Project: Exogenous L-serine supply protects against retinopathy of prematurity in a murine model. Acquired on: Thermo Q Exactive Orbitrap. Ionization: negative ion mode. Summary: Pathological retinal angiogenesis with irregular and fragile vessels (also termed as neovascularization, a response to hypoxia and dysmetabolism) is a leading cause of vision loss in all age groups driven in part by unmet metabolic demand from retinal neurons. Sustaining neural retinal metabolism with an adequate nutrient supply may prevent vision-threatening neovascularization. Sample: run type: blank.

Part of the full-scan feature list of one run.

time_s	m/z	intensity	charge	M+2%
526	129.0180	1.1e5	1	-
527	167.8354	3.5e5	-	-
528	208.9333	7.7e5	-	-
528	123.9007	5.2e5	1	32
528	169.8326	4.6e5	-	-
528	132.8665	4.4e5	-	-
528	210.9304	3.1e5	-	-
528	134.8636	2.7e5	-	-
528	171.8303	1.7e5	-	-
528	286.9109	1.4e5	-	-
528	250.9805	8.5e4	-	-
528	288.9080	6.3e4	-	-
528	209.9330	6.1e4	1	36
530	136.8618	9.7e4	-	-
530	173.8277	4.0e4	-	-
531	127.8959	6.0e4	-	-
533	125.8978	7.1e4	-	-
540	195.0497	5.9e4	-	-
549	125.8989	6.7e4	-	-
554	135.0285	6.6e4	-	-
556	191.0548	9.7e4	1	-
562	83.0238	1.8e5	-	-
565	156.9429	4.9e4	-	-
567	203.8331	5.3e4	-	-
570	205.8313	4.6e4	-	-
578	166.0530	5.0e4	-	-
580	292.8906	1.1e5	-	-
587	165.0179	5.2e6	1	1
587	121.0281	2.2e6	1	-
587	181.0129	4.0e4	-	-
598	166.0530	4.8e4	-	-
603	107.0430	6.4e4	-	-
603	159.0663	4.2e4	-	-
605	132.0554	1.4e5	1	-
605	145.0506	1.2e5	-	-
605	131.0350	1.1e5	-	-
605	121.0506	9.9e4	-	-
605	163.0612	7.1e4	1	-
605	148.0503	5.5e4	-	-
605	157.0506	5.4e4	-	-
605	130.0397	5.1e4	-	-
605	122.0346	4.7e4	-	-
605	90.0086	4.0e4	-	-
609	107.0431	6.0e4	-	-
609	171.0664	4.6e4	-	-
609	118.0398	4.4e4	-	-
614	195.0497	1.4e5	1	-
627	194.9386	1.3e5	-	-
635	131.0350	7.0e4	-	-
637	145.0506	7.7e4	-	-
641	145.0506	4.9e4	-	-
646	131.0350	4.1e4	-	-
648	147.0285	8.6e4	1	-
648	267.0713	4.2e4	-	-
650	114.9350	2.5e5	-	-
652	134.9718	5.0e4	-	-
657	117.0180	6.3e4	-	-
659	145.0506	7.1e4	-	-
660	131.0350	5.1e4	-	-
663	156.9429	5.5e4	-	-
664	310.9011	7.5e4	-	-
666	152.9849	4.1e4	-	-
667	131.0349	8.3e4	1	-
674	146.0445	5.9e4	-	-
681	124.0061	4.3e4	-	-
682	131.0350	7.5e4	-	-
689	114.9350	2.4e5	-	-
690	96.9762	9.3e4	-	-
696	132.0289	1.2e5	-	-
696	137.0393	4.8e4	-	-
704	173.9562	1.9e5	-	-
707	174.9535	1.3e5	-	-
708	95.9789	1.4e5	-	-
708	194.8674	1.1e5	1	93
710	196.9931	2.7e5	-	-
710	133.0129	2.6e5	-	-
714	155.9456	9.9e4	-	-
721	166.9824	1.8e5	-	-
722	172.9566	2.3e6	-	-
722	154.9460	1.2e6	-	-
722	233.9231	5.0e4	-	-
724	232.9236	3.4e5	-	-
728	116.9272	1.9e5	-	-
730	341.1080	4.6e4	1	-
735	183.9987	5.2e4	-	-
737	138.9693	1.2e5	-	-
739	148.0503	4.6e4	-	-
739	92.0242	4.0e4	-	-
740	485.1330	4.3e4	1	-
740	499.1486	3.9e4	1	-
742	252.9232	4.1e5	-	-
742	312.8900	1.6e5	-	-
742	330.9006	9.1e4	1	-
742	294.8794	4.2e4	-	-
742	253.9228	4.1e4	1	-
743	234.9126	5.0e5	-	-
743	235.9121	4.6e4	-	-
745	106.0397	1.1e6	1	1
745	107.0349	4.2e5	1	-
745	109.0394	1.3e5	-	-
745	83.0238	1.3e5	-	-
745	132.0553	9.0e4	-	-
745	131.0350	8.7e4	-	-
745	145.0506	7.6e4	-	-
745	91.0289	6.3e4	-	-
745	163.0612	5.3e4	-	-
745	121.0506	5.0e4	-	-
745	175.9451	4.9e4	-	-
745	122.0346	4.6e4	-	-
745	157.0506	4.3e4	-	-
745	120.0553	4.1e4	-	-
745	136.0503	4.1e4	-	-
746	174.9455	1.2e6	-	-
746	130.0397	4.0e4	-	-
747	176.9346	2.4e5	-	-
751	374.8459	6.1e4	1	-
753	176.9346	3.2e5	-	-
754	96.9681	2.1e6	-	-
754	236.9016	3.9e5	-	-
754	314.8790	3.4e5	-	-
754	334.8786	1.5e5	1	-
754	296.8684	7.8e4	-	-
754	356.8606	4.7e4	-	-
756	78.9578	1.6e6	-	-
756	394.8453	6.6e4	-	-
756	314.9043	4.8e4	-	-
757	194.9452	4.3e5	-	-
757	196.8935	9.7e4	-	-
758	254.9122	7.3e5	-	-
758	216.9272	9.2e4	-	-
758	292.9224	4.5e4	-	-
761	274.8712	5.0e4	-	-
766	194.9046	1.6e5	-	-
766	88.9868	9.7e4	-	-
768	270.9244	6.4e4	-	-
768	348.9017	5.1e4	1	15
769	96.9758	1.7e5	-	-
769	194.9357	1.6e5	-	-
769	216.9176	5.7e4	-	-
770	96.9412	2.2e5	-	-
770	254.9027	1.4e5	-	-
770	79.9561	1.1e5	-	-
770	236.8920	5.5e4	-	-
772	114.9349	1.8e5	-	-
773	90.0085	4.1e4	-	-
775	96.9586	2.6e7	1	5
775	194.9261	7.0e6	1	8
775	236.8825	1.1e5	-	-
775	176.9155	9.4e4	-	-
775	195.9255	8.3e4	-	-
775	330.8408	6.2e4	-	-
776	114.9349	1.9e5	-	-
776	118.9406	9.5e4	-	-
776	232.8822	5.3e4	-	-
777	96.9419	2.5e5	-	-
777	259.8384	6.6e4	-	-
777	194.9763	5.3e4	-	-
777	218.9040	4.4e4	-	-
779	194.9750	5.8e4	-	-
780	96.9762	2.9e5	-	-
780	97.9581	1.3e5	-	-
780	196.9303	9.5e4	-	-
781	216.9082	5.1e5	-	-
781	96.9413	2.5e5	-	-
781	336.8579	7.8e4	-	-
781	254.8932	7.7e4	-	-
781	156.9254	6.8e4	-	-
781	196.8840	6.1e4	-	-
783	96.9760	3.0e5	-	-
784	174.9361	1.7e6	-	-
784	96.9417	2.0e5	-	-
784	175.9356	7.8e4	-	-
787	252.9137	1.2e5	-	-
787	194.9355	8.1e4	-	-
787	216.9177	4.9e4	-	-
788	270.9244	9.9e4	-	-
788	348.9016	4.9e4	1	-
789	254.9123	5.2e4	-	-
791	88.9867	5.1e5	1	-
791	140.0104	2.1e5	-	-
796	174.9456	5.7e5	-	-
802	234.9126	2.8e5	-	-
802	252.9232	2.3e5	-	-
803	312.8901	9.4e4	-	-
803	330.9007	5.6e4	1	14
803	485.1331	3.9e4	-	-
811	183.9987	4.7e4	-	-
817	194.9386	4.8e4	-	-
822	611.1441	7.3e4	1	-
822	166.0530	4.2e4	1	-
824	195.0497	6.5e4	1	-
827	114.9350	1.9e5	-	-
828	90.9701	7.9e4	-	-
832	191.0185	3.0e5	1	2
843	96.9588	8.9e4	-	-
850	328.0454	1.2e5	1	-
864	94.9624	3.9e4	-	-
868	94.9958	4.0e4	-	-
887	85.0283	1.2e5	-	-
897	240.8697	5.5e4	-	-
897	238.8689	4.0e4	-	-
904	112.9359	2.7e5	-	-
911	117.9274	8.1e4	1	-
912	116.9272	9.5e5	-	-
912	194.9046	8.2e5	-	-
912	195.9045	9.7e4	1	6
912	272.8823	6.3e4	-	-
912	122.0346	3.8e4	-	-
916	165.0180	3.8e4	-	-
919	131.0350	5.2e4	-	-
919	145.0506	5.0e4	-	-
919	237.9066	4.3e4	-	-
927	94.9629	3.9e4	-	-
945	320.0613	1.8e5	1	-
945	302.0508	9.8e4	-	-
952	292.8905	1.5e5	-	-
962	196.9930	3.2e5	-	-
962	233.9231	6.7e4	-	-
967	94.9623	4.4e4	-	-
967	134.9718	4.1e4	-	-
971	154.9460	1.5e6	-	-
971	194.9385	1.1e5	-	-
973	173.9562	2.7e5	1	2
975	174.9534	1.7e5	-	-
975	178.9824	3.9e4	-	-
982	156.9428	7.3e4	-	-
985	232.9236	4.8e5	-	-
985	155.9456	1.2e5	-	-
985	94.9960	4.5e4	-	-
986	172.9566	2.9e6	-	-
986	310.9011	1.2e5	-	-
988	166.9824	2.6e5	-	-
988	234.9203	4.1e4	-	-
993	256.9601	4.2e4	-	-
998	114.9349	1.9e5	-	-
998	78.9578	1.4e5	-	-
1000	312.8901	8.6e4	-	-
1004	78.9578	2.9e5	-	-
1004	126.9037	8.8e4	-	-
1004	276.8378	4.4e4	-	-
1006	238.8905	1.9e7	1	2
1006	316.8680	1.7e6	-	-
1006	311.1677	8.4e5	1	4
1006	158.9240	7.8e5	-	-
1006	325.1833	7.3e5	1	-
1006	260.8726	7.2e5	-	-
1006	394.8453	5.9e5	1	5
1006	339.1988	5.2e5	1	5
1006	298.8574	4.5e5	-	-
1006	376.8348	3.5e5	1	6
1006	118.9409	2.7e5	-	-
1006	478.7898	2.2e5	-	-
1006	174.9362	1.8e5	-	-
1006	257.8640	8.6e4	-	-
1006	268.8552	8.0e4	-	-
1006	500.7719	7.4e4	-	-
1006	317.8675	6.7e4	-	-
1006	472.8228	5.0e4	1	-
1006	318.8650	4.6e4	-	-
1006	215.8365	4.3e4	-	-
1006	420.8417	4.2e4	-	-
1006	522.7536	4.2e4	-	-
1006	271.8636	4.1e4	-	-
1007	276.8465	8.8e4	-	-
1007	279.8460	5.6e4	1	-
1008	297.1519	3.3e5	1	-
1008	238.8254	9.0e4	-	-
1010	238.9584	1.0e5	-	-
1011	96.9588	8.8e5	-	-
1011	282.8546	1.0e5	-	-
1012	174.9456	6.2e5	-	-
1012	191.0185	2.1e5	1	-
1012	135.9438	1.5e5	-	-
1012	137.9392	5.2e4	-	-
1012	273.8901	4.4e4	-	-
1014	330.9006	5.6e4	1	11
1015	252.9136	4.5e4	-	-
1016	234.9126	3.0e5	-	-
1016	252.9232	2.7e5	-	-
1016	312.8901	9.5e4	-	-
1016	336.8974	6.8e4	1	14
1021	485.1329	4.9e4	1	13
1021	499.1486	4.0e4	-	-
1027	156.9427	5.3e4	-	-
1036	78.9578	8.9e4	-	-
1037	94.9628	4.2e4	-	-
1040	106.0397	5.1e5	-	-
1040	107.0350	1.8e5	1	-
1040	131.0349	4.7e4	-	-
1040	94.9963	4.2e4	-	-
1047	94.9957	4.6e4	-	-
1059	94.9628	4.2e4	-	-
1063	94.9959	4.8e4	-	-
1066	94.9624	4.8e4	-	-
1073	94.9628	4.4e4	-	-
1076	120.0152	5.3e4	-	-
1084	292.8904	1.8e5	-	-
1084	94.9958	4.8e4	-	-
1085	310.9010	1.2e5	-	-
1085	194.9385	1.1e5	-	-
1085	78.9578	5.9e4	-	-
1085	256.9600	4.6e4	-	-
1085	221.0295	4.1e4	-	-
1088	156.9427	7.9e4	-	-
1092	329.0292	5.9e4	1	-
1103	94.9624	4.8e4	-	-
1111	109.0394	6.2e4	-	-
1113	132.0553	4.3e4	-	-
1121	94.9962	4.7e4	-	-
1125	178.9824	4.2e4	-	-
1126	196.9930	3.5e5	-	-
1126	155.9455	1.4e5	-	-
1129	173.9561	3.0e5	1	-
1131	94.9961	5.0e4	-	-
1136	238.8906	1.4e5	-	-
1136	318.8569	6.8e4	-	-
1142	233.9230	7.5e4	-	-
1147	94.9961	5.0e4	-	-
1150	238.8905	1.2e5	-	-
1154	94.9624	4.8e4	-	-
1160	94.9957	4.9e4	-	-
1161	156.9426	7.3e4	-	-
1161	234.9203	5.0e4	-	-
1166	134.9717	4.2e4	-	-
1173	94.9962	4.8e4	-	-
1183	238.8905	9.5e4	-	-
1187	174.9534	1.9e5	-	-
1188	178.9823	3.9e4	-	-
1191	166.9824	3.3e5	-	-
1191	238.8906	9.3e4	-	-
1193	154.9460	1.6e6	-	-
1193	232.9235	5.5e5	-	-
1194	172.9565	3.2e6	-	-
1195	94.9958	5.1e4	-	-
1197	94.9625	5.1e4	-	-
1201	94.9628	4.0e4	-	-
1208	94.9956	4.6e4	-	-
1217	178.9823	4.1e4	-	-
1224	156.9425	5.8e4	-	-
1226	94.9961	5.2e4	-	-
1235	94.9957	5.0e4	-	-
1244	94.9961	4.9e4	-	-
1248	94.9628	4.5e4	-	-
1253	156.9423	4.8e4	-	-
1263	94.9956	4.0e4	-	-
1267	94.9962	4.8e4	-	-
1271	188.9380	6.6e4	-	-
1271	222.9137	5.4e4	-	-
1271	94.9623	4.9e4	-	-
1273	162.9587	1.2e5	-	-
1277	228.9306	9.3e4	-	-
1277	156.9424	4.4e4	-	-
1285	156.9425	4.3e4	-	-
1291	94.9961	4.6e4	-	-
1293	94.9627	4.2e4	-	-
1295	220.8860	9.4e4	-	-
1296	160.9480	1.9e5	1	5
1296	260.8787	6.0e4	-	-
1296	326.8505	4.8e4	-	-
1299	72.9685	5.2e4	-	-
1300	116.9581	4.5e5	-	-
1300	139.9742	4.1e4	-	-
1302	95.9844	1.1e5	-	-
1306	204.9120	3.4e5	1	6
1306	244.9046	1.8e5	1	7
1306	184.9666	1.6e5	1	-
1306	178.9327	1.3e5	-	-
1306	310.8765	9.4e4	-	-
1307	100.9842	7.3e5	1	1
1307	162.9586	6.0e5	1	1
1307	122.9661	4.3e5	1	-
1307	188.9380	3.4e5	1	-
1307	105.9346	3.0e5	-	-
1307	228.9306	2.5e5	1	2
1307	166.9560	1.8e5	-	-
1307	144.9740	1.6e5	1	-
1307	140.9767	1.3e5	-	-
1307	182.9300	1.2e5	-	-
1307	156.9416	5.8e4	-	-
1307	159.0081	4.4e4	-	-
1309	138.9401	1.6e5	-	-
1309	294.9025	7.9e4	-	-
1309	400.8668	6.6e4	1	-
1309	268.9233	5.0e4	-	-
1310	416.8407	8.1e4	-	-
1311	350.8690	7.7e4	-	-
1311	334.8951	7.0e4	-	-
1313	107.9328	1.2e5	-	-
1314	123.9007	8.6e4	-	-
1314	432.8146	4.3e4	1	11
1316	215.8364	4.9e4	-	-
1318	366.8429	4.0e4	-	-
1328	114.9349	1.5e5	-	-
1336	94.9958	4.7e4	-	-
1340	94.9622	4.6e4	-	-
1342	114.9349	1.5e5	1	-
1343	145.0968	3.5e5	1	-
1346	153.1110	1.0e5	-	-
1348	94.9626	4.7e4	-	-
1354	94.9959	5.1e4	-	-
